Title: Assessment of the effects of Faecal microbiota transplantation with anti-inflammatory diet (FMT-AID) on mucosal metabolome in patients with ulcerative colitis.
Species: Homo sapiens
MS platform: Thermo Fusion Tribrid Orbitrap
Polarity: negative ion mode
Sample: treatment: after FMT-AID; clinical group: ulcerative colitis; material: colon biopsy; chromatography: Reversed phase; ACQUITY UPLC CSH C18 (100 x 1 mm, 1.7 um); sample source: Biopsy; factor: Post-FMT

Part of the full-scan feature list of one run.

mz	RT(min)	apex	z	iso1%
257.007	5.25	6.0e3	-	-
251.114	5.28	4.1e4	-	-
424.122	5.28	1.8e4	-	-
315.168	5.28	1.7e4	-	-
247.014	5.28	1.6e4	-	-
403.184	5.28	1.4e4	-	-
275.919	5.28	1.1e4	-	-
612.121	5.28	1.0e4	-	-
208.054	5.28	9.8e3	-	-
466.052	5.28	7.8e3	-	-
286.970	5.28	7.2e3	-	-
628.070	5.31	1.0e5	1	20
221.093	5.31	3.4e4	-	-
245.114	5.31	2.1e4	-	-
504.195	5.31	2.0e4	-	-
458.226	5.31	1.2e4	-	-
100.004	5.31	7.5e3	-	-
160.976	5.31	7.2e3	-	-
132.012	5.31	7.0e3	-	-
90.908	5.31	6.4e3	-	-
365.136	5.34	5.4e4	-	-
167.033	5.34	5.4e4	-	-
213.038	5.34	3.0e4	-	-
124.040	5.34	2.1e4	-	-
206.032	5.34	2.1e4	-	-
101.061	5.34	1.6e4	-	-
229.003	5.34	1.6e4	-	-
212.054	5.34	1.4e4	-	-
116.932	5.34	8.8e3	-	-
587.030	5.34	6.7e3	-	-
183.066	5.34	6.0e3	-	-
401.028	5.37	4.8e4	-	-
612.348	5.37	3.5e4	1	36
298.141	5.37	3.3e4	-	-
287.044	5.37	2.9e4	-	-
124.007	5.37	2.7e4	-	-
461.998	5.37	2.5e4	-	-
469.016	5.37	1.8e4	-	-
329.029	5.37	1.5e4	-	-
412.221	5.37	9.8e3	-	-
160.044	5.37	8.3e3	-	-
111.045	5.37	7.9e3	-	-
402.200	5.37	7.3e3	-	-
394.011	5.40	6.6e4	-	-
348.005	5.40	6.2e4	-	-
112.040	5.40	4.7e4	-	-
497.142	5.40	4.5e4	-	-
407.045	5.40	3.5e4	-	-
351.013	5.40	2.9e4	-	-
261.041	5.40	2.9e4	-	-
443.993	5.40	2.2e4	-	-
274.996	5.40	1.9e4	-	-
589.114	5.40	1.9e4	-	-
238.913	5.40	1.7e4	-	-
387.189	5.40	1.3e4	-	-
153.030	5.40	6.3e3	-	-
90.994	5.43	3.8e4	-	-
456.210	5.43	1.7e4	-	-
359.140	5.43	1.6e4	-	-
566.052	5.43	1.5e4	-	-
572.269	5.43	1.4e4	-	-
162.049	5.43	6.8e3	-	-
201.113	5.43	6.0e3	-	-
649.082	5.43	5.9e3	-	-
277.065	5.46	8.6e4	1	11
497.189	5.46	6.0e4	-	-
583.360	5.46	4.1e4	-	-
602.280	5.46	2.0e4	-	-
163.941	5.46	9.6e3	-	-
345.053	5.46	8.9e3	-	-
225.017	5.46	7.6e3	-	-
259.076	5.49	4.9e4	-	-
474.235	5.49	1.7e4	-	-
295.128	5.49	1.6e4	-	-
464.215	5.49	1.6e4	-	-
272.162	5.49	1.2e4	-	-
360.142	5.49	9.5e3	-	-
155.071	5.49	6.6e3	-	-
732.289	5.52	7.6e4	-	-
227.104	5.52	5.0e4	-	-
513.341	5.52	4.9e4	1	27
91.013	5.52	4.0e4	-	-
257.984	5.52	3.9e4	-	-
331.061	5.52	3.0e4	-	-
230.965	5.52	2.5e4	-	-
89.026	5.52	1.9e4	-	-
829.480	5.52	1.8e4	-	-
337.087	5.52	1.5e4	-	-
328.188	5.52	1.4e4	-	-
381.215	5.52	1.2e4	-	-
237.930	5.52	7.8e3	-	-
237.908	5.52	6.5e3	-	-
219.051	5.55	8.0e4	-	-
400.198	5.55	6.8e4	1	23
249.038	5.55	5.5e4	-	-
544.226	5.55	4.2e4	-	-
302.136	5.55	3.4e4	-	-
219.087	5.55	2.6e4	-	-
468.319	5.55	2.1e4	-	-
372.189	5.55	1.5e4	-	-
416.215	5.55	1.5e4	-	-
393.142	5.55	1.4e4	-	-
118.933	5.55	1.4e4	-	-
125.024	5.55	1.2e4	-	-
138.980	5.55	1.2e4	-	-
142.929	5.55	9.4e3	-	-
174.960	5.55	8.8e3	-	-
543.278	5.55	7.9e3	-	-
187.942	5.55	6.3e3	-	-
167.046	5.58	4.0e4	-	-
399.189	5.58	3.4e4	-	-
251.114	5.58	2.0e4	-	-
293.115	5.58	1.8e4	-	-
699.380	5.58	1.6e4	-	-
276.049	5.58	1.6e4	-	-
99.045	5.58	1.4e4	-	-
442.231	5.58	9.1e3	-	-
100.004	5.58	7.1e3	-	-
161.082	5.61	4.8e4	-	-
342.088	5.61	3.2e4	-	-
200.002	5.61	2.6e4	-	-
689.074	5.61	2.1e4	-	-
289.141	5.61	2.0e4	-	-
184.062	5.61	1.9e4	-	-
279.099	5.61	1.8e4	-	-
291.045	5.61	1.2e4	-	-
465.583	5.61	1.2e4	-	-
275.919	5.61	1.1e4	-	-
374.157	5.61	9.3e3	-	-
91.099	5.61	5.8e3	-	-
183.066	5.61	5.2e3	-	-
275.032	5.64	7.7e4	-	-
142.051	5.64	5.6e4	-	-
320.012	5.64	3.0e4	-	-
326.029	5.64	3.0e4	-	-
289.980	5.64	2.9e4	-	-
148.044	5.64	2.6e4	-	-
143.035	5.64	2.3e4	-	-
429.211	5.64	1.5e4	-	-
305.064	5.64	1.2e4	-	-
523.216	5.64	1.2e4	-	-
485.563	5.64	1.2e4	-	-
516.243	5.64	1.0e4	-	-
232.029	5.64	9.6e3	-	-
257.007	5.64	7.3e3	-	-
132.868	5.64	7.1e3	-	-
587.030	5.64	6.9e3	-	-
135.902	5.64	5.8e3	-	-
330.167	5.67	1.2e4	-	-
341.183	5.67	9.6e3	-	-
222.950	5.67	8.2e3	-	-
147.066	5.67	6.0e3	-	-
565.048	5.70	7.4e4	-	-
192.030	5.70	3.6e4	-	-
291.099	5.70	3.1e4	-	-
222.077	5.70	2.4e4	-	-
188.093	5.70	1.8e4	-	-
298.177	5.70	1.2e4	-	-
576.232	5.70	1.1e4	-	-
369.861	5.70	8.1e3	-	-
261.125	5.70	7.8e3	-	-
324.037	5.70	7.7e3	-	-
427.220	5.70	7.3e3	-	-
437.906	5.70	7.0e3	-	-
154.996	5.70	6.5e3	-	-
428.288	5.73	5.8e4	1	24
212.995	5.73	3.0e4	-	-
490.231	5.73	2.1e4	-	-
314.172	5.73	1.9e4	-	-
518.211	5.73	1.6e4	-	-
431.178	5.73	1.5e4	-	-
185.976	5.73	6.9e3	-	-
174.020	5.73	6.9e3	-	-
244.972	5.73	6.1e3	-	-
179.057	5.76	6.9e4	-	-
172.007	5.76	6.1e4	-	-
91.005	5.76	5.4e4	-	-
90.994	5.76	4.7e4	-	-
284.162	5.76	3.8e4	-	-
342.131	5.76	2.4e4	-	-
253.047	5.76	2.3e4	-	-
101.006	5.76	1.9e4	-	-
257.976	5.76	1.5e4	-	-
239.995	5.76	1.1e4	-	-
213.077	5.76	8.4e3	-	-
215.093	5.76	7.9e3	-	-
228.064	5.76	6.6e3	-	-
158.082	5.79	1.0e5	-	-
190.051	5.79	9.3e4	-	-
196.005	5.79	6.0e4	-	-
154.975	5.79	1.8e4	-	-
301.966	5.79	1.4e4	-	-
263.993	5.79	1.3e4	-	-
444.210	5.79	1.2e4	-	-
271.933	5.79	1.2e4	-	-
220.062	5.79	1.1e4	-	-
369.953	5.79	8.5e3	-	-
445.102	5.79	6.9e3	-	-
91.013	5.82	3.4e4	-	-
434.026	5.82	3.1e4	-	-
